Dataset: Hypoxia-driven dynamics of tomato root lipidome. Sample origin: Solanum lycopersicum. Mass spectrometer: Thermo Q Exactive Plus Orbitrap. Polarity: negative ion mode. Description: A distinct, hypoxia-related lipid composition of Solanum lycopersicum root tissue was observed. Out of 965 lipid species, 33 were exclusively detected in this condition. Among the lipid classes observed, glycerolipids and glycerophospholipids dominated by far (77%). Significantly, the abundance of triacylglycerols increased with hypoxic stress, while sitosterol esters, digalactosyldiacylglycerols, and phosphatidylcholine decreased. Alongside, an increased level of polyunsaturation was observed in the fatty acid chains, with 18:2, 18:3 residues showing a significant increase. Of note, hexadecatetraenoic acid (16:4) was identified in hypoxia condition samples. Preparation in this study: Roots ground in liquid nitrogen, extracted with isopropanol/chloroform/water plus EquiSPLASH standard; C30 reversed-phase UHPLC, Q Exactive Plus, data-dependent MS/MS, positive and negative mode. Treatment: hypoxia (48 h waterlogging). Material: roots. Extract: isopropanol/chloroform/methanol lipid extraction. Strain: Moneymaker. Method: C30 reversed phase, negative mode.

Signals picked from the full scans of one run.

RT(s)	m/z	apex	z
1605	929.746	1.6e5	1
1605	313.079	1.6e5	-
1605	165.040	9.8e4	-
1605	223.028	5.8e4	-
1606	359.084	6.0e4	-
1608	163.839	7.6e4	-
1608	293.049	7.4e4	-
1608	165.836	7.3e4	-
1609	146.965	1.4e5	-
1612	797.703	9.1e4	1
1613	434.372	6.7e4	-
1614	113.023	2.2e5	-
1614	112.944	1.4e5	-
1615	929.746	1.7e5	1
1615	112.946	2.0e5	-
1615	239.059	1.6e5	-
1615	313.079	1.3e5	-
1615	165.040	8.0e4	-
1615	285.065	5.3e4	-
1617	145.922	3.7e5	1
1617	258.901	3.2e5	-
1617	723.666	1.7e5	1
1617	200.858	1.3e5	-
1617	334.855	1.1e5	-
1617	135.894	1.1e5	-
1617	330.857	8.9e4	-
1617	317.006	8.7e4	-
1617	332.855	6.5e4	-
1617	117.054	5.4e4	-
1618	112.980	2.1e5	-
1618	259.901	7.3e4	-
1618	274.896	5.4e4	-
1621	695.635	5.3e4	-
1622	146.922	1.1e5	-
1623	929.746	2.7e5	1
1623	154.973	2.6e5	-
1623	264.934	1.3e5	-
1623	165.836	1.2e5	-
1623	163.839	1.1e5	-
1623	196.878	1.1e5	-
1623	184.889	1.0e5	-
1623	129.974	1.0e5	-
1623	243.853	7.9e4	-
1623	193.879	6.9e4	-
1623	157.011	6.3e4	-
1623	183.897	5.5e4	-
1623	190.880	5.4e4	-
1625	219.878	4.3e5	1
1625	216.879	3.7e5	-
1625	239.060	3.2e5	-
1625	224.880	2.7e5	-
1625	313.079	2.7e5	1
1625	190.888	1.8e5	-
1625	195.024	1.4e5	-
1625	165.040	1.4e5	-
1625	359.084	9.1e4	-
1625	156.894	9.0e4	-
1625	186.887	9.0e4	-
1625	293.049	8.8e4	-
1625	192.890	8.5e4	-
1625	189.888	8.4e4	-
1625	223.028	8.1e4	-
1625	285.065	8.1e4	-
1625	164.894	5.8e4	-
1626	146.922	9.1e4	-
1632	112.980	2.0e5	-
1632	112.981	1.5e5	-
1632	317.006	8.8e4	-
1633	313.079	1.6e5	-
1633	359.084	7.1e4	-
1635	239.059	2.0e5	-
1635	146.922	1.0e5	-
1635	165.040	9.9e4	-
1635	223.028	6.6e4	-
1636	249.964	2.5e5	1
1637	280.898	4.2e5	-
1637	146.965	1.6e5	-
1637	384.935	1.1e5	-
1637	144.027	8.7e4	-
1637	264.934	7.4e4	-
1639	112.945	1.6e5	-
1639	241.856	1.2e5	-
1643	113.024	1.6e5	-
1645	112.980	1.7e5	-
1646	112.981	1.5e5	-
1646	825.735	5.5e4	1
1647	113.023	2.1e5	-
1648	112.944	1.4e5	-
1656	313.079	1.4e5	-
1659	112.980	2.0e5	-
1659	112.946	1.8e5	-
1662	113.023	2.2e5	-
1662	278.904	5.2e4	-
1663	154.973	3.2e5	-
1663	218.877	2.3e5	-
1663	983.792	2.2e5	1
1663	264.935	1.0e5	-
1663	146.922	8.9e4	-
1663	194.878	7.6e4	-
1663	285.065	6.0e4	-
